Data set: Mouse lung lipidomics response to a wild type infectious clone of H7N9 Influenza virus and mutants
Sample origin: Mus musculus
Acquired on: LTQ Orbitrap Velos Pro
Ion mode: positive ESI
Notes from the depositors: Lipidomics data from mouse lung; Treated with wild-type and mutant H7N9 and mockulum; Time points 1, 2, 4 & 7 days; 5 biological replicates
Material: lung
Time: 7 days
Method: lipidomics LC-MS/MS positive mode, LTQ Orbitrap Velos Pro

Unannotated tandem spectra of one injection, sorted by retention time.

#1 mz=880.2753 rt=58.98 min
(237.078;1.000) (238.078;0.252) (239.074;0.228) (311.096;0.062) (163.059;0.044) (223.062;0.029) (313.094;0.021)

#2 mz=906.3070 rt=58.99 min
(829.222;1.000) (429.075;0.335) (355.122;0.171) (887.958;0.152) (846.601;0.150) (888.803;0.129) (824.806;0.103) (237.187;0.086) (341.134;0.083) (506.450;0.074) (889.837;0.065) (860.901;0.064) (504.489;0.059) (561.418;0.058) (562.381;0.058) (820.725;0.057) (842.910;0.056) (823.790;0.054)

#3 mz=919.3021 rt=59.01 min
(901.836;1.000) (900.708;0.841) (859.985;0.524) (834.764;0.323) (855.652;0.273) (551.490;0.234) (583.087;0.225) (667.658;0.199) (726.801;0.196) (903.104;0.196) (662.605;0.193) (580.680;0.182) (640.327;0.182) (811.705;0.154) (775.528;0.149) (756.645;0.144) (620.617;0.143) (717.599;0.143)

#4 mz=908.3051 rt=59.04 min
(831.263;1.000) (890.805;0.250) (830.275;0.215) (848.733;0.150) (355.173;0.138) (690.875;0.107) (844.750;0.100) (306.008;0.094) (431.282;0.093) (859.444;0.087) (341.118;0.077) (289.253;0.073) (723.884;0.073) (832.939;0.066) (491.310;0.065) (647.518;0.058) (849.798;0.056) (763.484;0.055)

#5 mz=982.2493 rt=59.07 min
(371.112;1.000) (433.264;0.949) (355.055;0.850) (445.119;0.745) (429.098;0.525) (281.024;0.473) (341.019;0.417) (266.954;0.302) (963.945;0.180) (431.225;0.178) (519.203;0.162) (325.066;0.131) (434.336;0.124) (264.977;0.115) (503.229;0.114) (250.900;0.104) (297.201;0.103) (964.951;0.094)

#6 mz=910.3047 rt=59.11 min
(649.649;1.000) (833.314;0.807) (650.580;0.383) (850.731;0.300) (851.734;0.292) (306.006;0.290) (891.986;0.286) (815.168;0.235) (832.135;0.229) (892.924;0.204) (605.691;0.189) (446.201;0.184) (627.595;0.178) (553.384;0.177) (626.028;0.172) (491.488;0.158) (283.095;0.154) (628.288;0.151)

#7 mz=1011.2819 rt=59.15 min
(445.083;1.000) (993.869;0.936) (355.047;0.690) (371.163;0.672) (434.328;0.662) (993.146;0.608) (281.009;0.561) (429.126;0.468) (951.710;0.366) (435.259;0.365) (430.034;0.341) (729.642;0.327) (372.162;0.304) (441.483;0.276) (433.265;0.255) (341.086;0.255) (436.197;0.214) (731.616;0.207)

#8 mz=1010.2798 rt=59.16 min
(433.287;1.000) (445.240;0.641) (991.936;0.555) (434.361;0.549) (435.354;0.360) (281.070;0.302) (341.145;0.282) (355.109;0.280) (371.183;0.223) (992.909;0.188) (429.104;0.183) (432.406;0.181) (459.396;0.156) (950.975;0.152) (519.314;0.150) (503.271;0.146) (909.898;0.136) (727.642;0.124)

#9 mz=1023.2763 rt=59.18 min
(1006.282;1.000) (614.608;0.843) (963.811;0.808) (785.362;0.730) (449.458;0.694) (789.130;0.673) (711.629;0.637) (814.904;0.597) (968.983;0.572) (921.825;0.500) (926.011;0.487) (981.230;0.458) (780.661;0.457) (615.635;0.457) (741.972;0.428) (756.629;0.406) (429.367;0.401) (959.967;0.382)

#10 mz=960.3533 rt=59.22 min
(942.802;1.000) (943.871;0.885) (900.833;0.364) (784.797;0.311) (941.896;0.291) (928.732;0.249) (826.533;0.241) (879.365;0.230) (762.941;0.200) (874.852;0.183) (582.290;0.178) (898.061;0.175) (381.080;0.171) (738.843;0.171) (873.666;0.170) (860.115;0.163) (819.845;0.155) (724.528;0.154)

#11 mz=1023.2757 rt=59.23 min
(1005.890;1.000) (711.586;0.965) (1005.047;0.875) (925.933;0.622) (449.473;0.558) (1003.915;0.489) (785.518;0.437) (761.704;0.423) (743.722;0.422) (687.542;0.398) (615.522;0.379) (455.256;0.367) (754.625;0.328) (967.963;0.304) (570.777;0.285) (767.691;0.277) (627.686;0.275) (429.271;0.273)

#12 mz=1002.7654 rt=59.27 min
(984.772;1.000) (939.814;0.682) (943.014;0.423) (551.566;0.401) (577.684;0.368) (786.859;0.340) (784.643;0.297) (921.727;0.290) (985.444;0.274) (867.788;0.263) (958.533;0.252) (967.935;0.246) (683.679;0.236) (933.724;0.232) (392.273;0.194) (623.542;0.193) (603.616;0.186) (589.580;0.180)

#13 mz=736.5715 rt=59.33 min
(184.072;1.000) (185.076;0.244) (186.077;0.101) (612.565;0.046) (124.999;0.025) (294.314;0.024)

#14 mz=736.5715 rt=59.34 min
(184.030;1.000) (185.014;0.286) (612.638;0.137) (185.998;0.127)

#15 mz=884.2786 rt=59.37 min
(239.075;1.000) (305.979;0.988) (237.078;0.835) (238.078;0.572) (240.076;0.422) (184.072;0.224) (797.503;0.162) (241.071;0.154) (104.107;0.086) (163.060;0.080) (98.137;0.069) (796.525;0.063) (195.001;0.059) (701.537;0.049) (313.095;0.048) (268.974;0.046) (679.572;0.046) (326.175;0.042)

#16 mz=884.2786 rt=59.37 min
(835.331;1.000) (834.605;0.163) (239.055;0.084) (237.076;0.052) (238.058;0.047) (306.016;0.045) (240.078;0.037) (797.616;0.031) (824.800;0.027) (825.743;0.026) (833.219;0.025) (865.871;0.022) (836.152;0.022)

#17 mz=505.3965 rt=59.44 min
(487.570;1.000) (460.197;0.613) (447.367;0.588) (445.422;0.288) (488.448;0.189) (417.196;0.171) (486.932;0.169) (283.071;0.159) (280.940;0.139) (446.260;0.102) (282.076;0.086) (375.309;0.085) (341.374;0.082) (489.221;0.081) (443.416;0.065) (337.246;0.064) (449.411;0.063) (235.196;0.063)

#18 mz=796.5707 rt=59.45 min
(655.619;1.000) (736.658;0.184) (737.608;0.125) (184.029;0.114) (656.289;0.048)

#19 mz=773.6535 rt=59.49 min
(184.030;1.000) (731.582;0.363) (650.646;0.245) (633.659;0.218) (756.754;0.163) (237.013;0.139) (185.008;0.135) (390.340;0.093) (385.221;0.039) (651.660;0.035) (311.171;0.021)

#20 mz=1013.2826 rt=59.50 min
(995.113;1.000) (731.590;0.466) (996.155;0.267) (371.160;0.224) (357.167;0.191) (327.171;0.187) (575.557;0.180) (921.807;0.180) (282.114;0.163) (521.067;0.163) (504.382;0.160) (855.048;0.160) (732.557;0.156) (355.182;0.156) (896.045;0.151) (730.688;0.151) (250.957;0.148) (964.348;0.138)

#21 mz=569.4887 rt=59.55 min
(551.542;1.000) (285.240;0.815) (267.236;0.733) (215.186;0.366) (189.154;0.132) (211.223;0.121) (303.310;0.111) (552.587;0.098) (177.171;0.097) (191.182;0.078) (506.516;0.075) (243.130;0.070) (285.873;0.066) (157.133;0.049) (524.557;0.043) (229.250;0.043) (175.131;0.041) (159.069;0.037)

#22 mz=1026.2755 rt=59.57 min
(1007.910;1.000) (1008.997;0.994) (994.882;0.315) (962.991;0.209) (818.730;0.203) (745.385;0.199) (769.623;0.195) (966.158;0.189) (861.748;0.188) (784.721;0.161) (786.582;0.155) (722.533;0.154) (944.753;0.132) (938.066;0.122) (702.473;0.122) (983.312;0.120) (341.142;0.119) (964.970;0.111)

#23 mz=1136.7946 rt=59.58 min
(1118.850;1.000) (632.777;0.298) (974.911;0.140) (650.729;0.116) (956.940;0.094) (794.828;0.076) (1119.516;0.057) (812.662;0.047) (1101.326;0.026) (1007.072;0.025) (936.061;0.024) (1091.031;0.023) (909.995;0.022) (1009.270;0.022) (639.098;0.021) (1114.389;0.021)

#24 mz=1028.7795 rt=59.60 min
(1010.862;1.000) (437.262;0.568) (723.514;0.555) (968.799;0.308) (947.662;0.277) (984.165;0.255) (812.825;0.235) (747.323;0.223) (940.989;0.209) (426.324;0.185) (996.838;0.172) (647.643;0.160) (965.717;0.154) (985.015;0.129) (402.388;0.129) (542.615;0.122) (627.675;0.121) (1011.911;0.114)

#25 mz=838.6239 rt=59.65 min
(184.002;1.000) (653.631;0.985) (778.650;0.961) (779.627;0.336) (654.605;0.140) (780.680;0.123) (777.656;0.096) (652.678;0.075) (756.642;0.073) (791.659;0.051) (184.811;0.040) (655.571;0.040) (651.662;0.030) (820.741;0.029) (554.433;0.023) (761.675;0.022)

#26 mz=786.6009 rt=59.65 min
(183.971;1.000) (726.566;0.786) (727.556;0.338) (602.671;0.102) (768.762;0.085) (725.740;0.083) (184.882;0.078) (645.703;0.060) (603.669;0.048) (767.774;0.043) (601.608;0.041)

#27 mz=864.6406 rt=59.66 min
(184.021;1.000) (679.709;0.121) (805.656;0.105) (804.550;0.075) (782.726;0.070) (777.657;0.029) (846.846;0.028) (681.680;0.024) (806.714;0.023)

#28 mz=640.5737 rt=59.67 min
(283.262;1.000) (312.296;0.963) (284.265;0.912) (311.292;0.833) (313.299;0.257) (285.268;0.196) (100.111;0.049) (109.101;0.035) (95.085;0.025) (106.851;0.025) (153.987;0.025) (167.988;0.025) (627.425;0.023) (359.245;0.022) (184.072;0.022) (101.916;0.022) (207.113;0.022) (282.230;0.021)

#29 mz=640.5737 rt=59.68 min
(605.591;1.000) (342.290;0.480) (283.242;0.452) (311.268;0.428) (623.606;0.424) (312.279;0.423) (284.231;0.351) (343.289;0.344) (341.290;0.297) (338.232;0.296) (339.263;0.196) (337.257;0.146) (622.638;0.137) (313.279;0.080) (285.224;0.070) (367.254;0.052) (621.791;0.049) (604.646;0.040)

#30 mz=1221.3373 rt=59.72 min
(1186.441;1.000) (1203.651;0.758) (927.364;0.686) (615.599;0.446) (816.658;0.378) (356.259;0.320) (658.553;0.317) (784.812;0.305) (753.811;0.301) (340.333;0.298) (504.296;0.256) (1032.960;0.252) (1022.095;0.246) (800.373;0.228) (1187.077;0.214) (981.945;0.206) (1171.829;0.204) (867.850;0.159)

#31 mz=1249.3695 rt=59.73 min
(1187.353;1.000) (429.191;0.852) (503.072;0.770) (430.057;0.554) (356.118;0.501) (357.139;0.408) (431.077;0.378) (943.031;0.354) (342.100;0.338) (445.174;0.326) (280.969;0.305) (794.850;0.268) (355.119;0.262) (1199.744;0.247) (1160.310;0.241) (343.052;0.212) (1190.888;0.198) (371.122;0.165)

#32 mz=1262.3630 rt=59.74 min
(1243.749;1.000) (1245.003;0.730) (970.920;0.375) (1246.028;0.371) (734.602;0.301) (832.192;0.244) (1231.802;0.207) (611.320;0.184) (1023.866;0.156) (1212.234;0.148) (1029.109;0.141) (1031.035;0.141) (1163.019;0.139) (793.017;0.126) (1188.001;0.119) (663.668;0.119) (971.826;0.115) (613.168;0.091)

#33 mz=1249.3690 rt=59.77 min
(429.144;1.000) (1186.459;0.841) (504.217;0.758) (355.161;0.598) (356.136;0.582) (430.170;0.517) (503.244;0.288) (970.695;0.281) (1218.988;0.271) (1185.441;0.257) (519.002;0.225) (297.255;0.221) (342.168;0.200) (578.096;0.190) (281.035;0.184) (879.344;0.178) (593.343;0.161) (522.481;0.156)

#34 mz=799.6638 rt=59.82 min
(184.043;1.000) (658.690;0.304) (781.704;0.200) (739.603;0.039) (740.617;0.038) (657.699;0.037) (755.624;0.024)

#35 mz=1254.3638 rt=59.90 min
(1191.060;1.000) (431.264;0.411) (284.107;0.347) (429.112;0.335) (507.223;0.311) (1048.229;0.243) (1078.956;0.232) (357.189;0.225) (1097.121;0.208) (490.522;0.202) (502.990;0.191) (430.152;0.187) (344.103;0.180) (282.148;0.162) (947.446;0.143) (373.241;0.141) (1024.694;0.138) (784.878;0.136)

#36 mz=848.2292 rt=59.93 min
(237.024;1.000) (311.086;0.152) (371.108;0.150) (355.048;0.143) (445.140;0.134) (429.152;0.113) (788.664;0.095) (206.992;0.095) (707.717;0.061) (385.130;0.061) (533.286;0.060) (459.220;0.059) (341.014;0.057) (789.661;0.054) (804.695;0.035) (266.930;0.033) (503.165;0.032) (706.613;0.029)

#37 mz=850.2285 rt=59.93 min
(237.078;1.000) (238.078;0.247) (239.074;0.223) (184.072;0.145) (311.096;0.049) (355.067;0.027) (223.062;0.026) (313.094;0.024) (357.065;0.020)

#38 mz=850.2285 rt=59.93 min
(237.046;1.000) (238.047;0.326) (239.104;0.278) (708.661;0.139) (311.056;0.119) (709.700;0.108) (447.125;0.104) (207.091;0.103) (790.699;0.089) (371.070;0.088) (373.147;0.072) (431.177;0.070) (445.128;0.064) (461.146;0.063) (357.142;0.061) (313.163;0.060) (355.081;0.059) (385.106;0.055)

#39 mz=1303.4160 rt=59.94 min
(996.906;1.000) (997.902;0.483) (1012.970;0.084) (1084.275;0.080) (994.589;0.063) (1286.861;0.058) (1259.078;0.055) (1214.638;0.054) (722.360;0.052) (995.874;0.049) (725.785;0.044) (1139.584;0.044) (977.884;0.043) (398.178;0.038) (1192.256;0.038) (1113.690;0.034) (1190.901;0.033) (530.392;0.033)

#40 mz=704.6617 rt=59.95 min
(392.298;1.000) (686.635;0.278) (184.012;0.267) (563.602;0.212) (313.257;0.190) (364.253;0.188) (687.713;0.176) (365.277;0.092) (599.668;0.073) (366.267;0.058) (341.309;0.051) (407.302;0.051) (409.349;0.046) (393.237;0.038) (405.466;0.036) (185.080;0.030) (391.336;0.024)

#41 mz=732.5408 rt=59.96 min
(591.650;1.000) (184.021;0.648) (393.335;0.157) (394.341;0.098) (392.322;0.085) (714.686;0.078) (365.295;0.071) (364.269;0.067) (366.272;0.046) (340.349;0.037) (592.609;0.030) (368.350;0.030) (341.309;0.021) (339.355;0.020) (369.446;0.020)

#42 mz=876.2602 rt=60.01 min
(734.692;1.000) (735.709;0.200) (816.729;0.187) (857.662;0.104) (690.672;0.089) (184.002;0.073) (858.595;0.072) (799.196;0.071) (815.680;0.071) (817.647;0.066) (237.070;0.054) (733.700;0.049) (794.738;0.045) (691.638;0.033) (591.420;0.027) (843.815;0.027) (818.688;0.024) (812.795;0.022)

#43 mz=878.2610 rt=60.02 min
(237.078;1.000) (184.072;0.418) (311.096;0.146) (300.011;0.039) (223.062;0.029) (678.482;0.025) (163.057;0.024) (510.132;0.022) (270.875;0.021) (282.795;0.021) (460.541;0.020)

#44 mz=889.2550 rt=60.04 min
(829.706;1.000) (871.796;0.488) (830.752;0.375) (828.701;0.351) (870.767;0.347) (184.081;0.278) (704.678;0.269) (807.787;0.188) (844.761;0.166) (705.770;0.164) (801.531;0.163) (827.776;0.145) (853.889;0.121) (804.656;0.116) (703.674;0.115) (476.313;0.085) (633.497;0.068) (524.500;0.067)

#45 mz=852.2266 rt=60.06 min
(237.078;1.000) (239.074;0.576) (238.078;0.472) (184.072;0.441) (240.076;0.111) (313.092;0.059) (311.096;0.043) (241.070;0.040) (223.063;0.036) (357.068;0.030) (312.096;0.029) (355.067;0.021)

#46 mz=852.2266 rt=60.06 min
(237.043;1.000) (239.049;0.702) (238.035;0.545) (710.683;0.287) (792.669;0.226) (793.621;0.223) (184.068;0.221) (240.055;0.181) (447.222;0.169) (373.204;0.132) (311.081;0.124) (313.145;0.122) (431.166;0.111) (357.161;0.111) (207.052;0.097) (312.175;0.093) (448.221;0.091) (371.209;0.072)

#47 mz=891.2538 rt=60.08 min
(184.017;1.000) (831.701;0.188) (803.623;0.125) (873.022;0.122) (830.681;0.095) (833.856;0.089) (832.760;0.072) (827.824;0.057) (526.500;0.055) (184.930;0.053) (873.832;0.051) (705.629;0.050) (809.733;0.048) (706.804;0.047) (806.543;0.036) (808.760;0.032) (604.851;0.031) (605.531;0.030)

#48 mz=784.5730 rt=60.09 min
(725.582;1.000) (601.578;0.139) (643.685;0.109) (724.695;0.099) (184.037;0.035) (642.685;0.029) (726.481;0.024) (579.601;0.022)

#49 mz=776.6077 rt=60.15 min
(184.038;1.000) (652.684;0.906) (635.672;0.731) (392.337;0.680) (385.314;0.232) (733.619;0.163) (758.674;0.161) (634.700;0.107) (732.606;0.100) (651.741;0.092) (185.039;0.060) (633.703;0.058) (390.323;0.043) (757.891;0.036) (653.602;0.034) (636.348;0.029) (591.633;0.024) (387.373;0.023)

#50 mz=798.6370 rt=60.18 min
(657.617;1.000) (183.973;0.562) (739.576;0.283) (738.649;0.196) (755.539;0.110) (754.584;0.083) (656.728;0.081) (658.266;0.041) (798.627;0.041) (615.682;0.035) (655.672;0.029) (780.742;0.026) (613.577;0.021)

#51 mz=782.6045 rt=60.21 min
(184.072;1.000) (419.350;0.219) (391.317;0.172) (641.583;0.172) (599.496;0.122) (393.333;0.115) (146.981;0.098) (337.272;0.078) (390.307;0.074) (723.474;0.056) (577.513;0.047) (389.303;0.044) (392.290;0.041) (364.259;0.034) (362.275;0.034) (95.085;0.024) (395.350;0.023)

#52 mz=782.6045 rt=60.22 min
(641.649;1.000) (723.585;0.336) (392.316;0.215) (364.272;0.168) (764.695;0.130) (390.292;0.130) (393.320;0.116) (722.592;0.092) (419.449;0.091) (184.021;0.081) (391.354;0.079) (446.347;0.077) (421.343;0.074) (420.359;0.056) (599.567;0.054) (422.342;0.046) (394.299;0.044) (389.394;0.022)

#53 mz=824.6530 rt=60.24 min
(683.660;1.000) (184.020;0.543) (764.672;0.336) (765.619;0.208) (682.874;0.037) (780.661;0.033) (763.605;0.028) (641.628;0.022) (684.535;0.020)

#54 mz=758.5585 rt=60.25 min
(184.004;1.000) (617.647;0.819) (698.557;0.648) (699.556;0.401) (740.701;0.126) (392.269;0.125) (421.333;0.095) (391.271;0.093) (393.274;0.091) (574.545;0.078) (420.332;0.070) (390.284;0.068) (697.526;0.064) (365.275;0.058) (281.033;0.056) (422.319;0.053) (394.297;0.052) (503.106;0.049)

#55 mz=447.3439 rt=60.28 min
(289.119;1.000) (141.130;0.658) (307.210;0.313) (99.111;0.157) (431.106;0.153) (149.004;0.063)

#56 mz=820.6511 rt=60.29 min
(638.580;1.000) (146.981;0.333) (184.072;0.265) (598.588;0.070) (820.657;0.066) (762.572;0.056) (185.076;0.020)

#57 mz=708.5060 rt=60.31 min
(551.325;1.000) (495.263;0.720) (184.072;0.536) (607.387;0.517) (185.076;0.135) (663.448;0.106) (186.077;0.059) (439.201;0.055)

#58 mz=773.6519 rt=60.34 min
(183.957;1.000) (755.703;0.152) (632.633;0.128) (184.845;0.044)

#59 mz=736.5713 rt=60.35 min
(184.072;1.000) (185.076;0.251) (186.076;0.112) (612.563;0.052) (124.999;0.024) (264.267;0.021)

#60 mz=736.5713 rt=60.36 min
(184.012;1.000) (184.983;0.288) (612.635;0.202) (185.956;0.110)
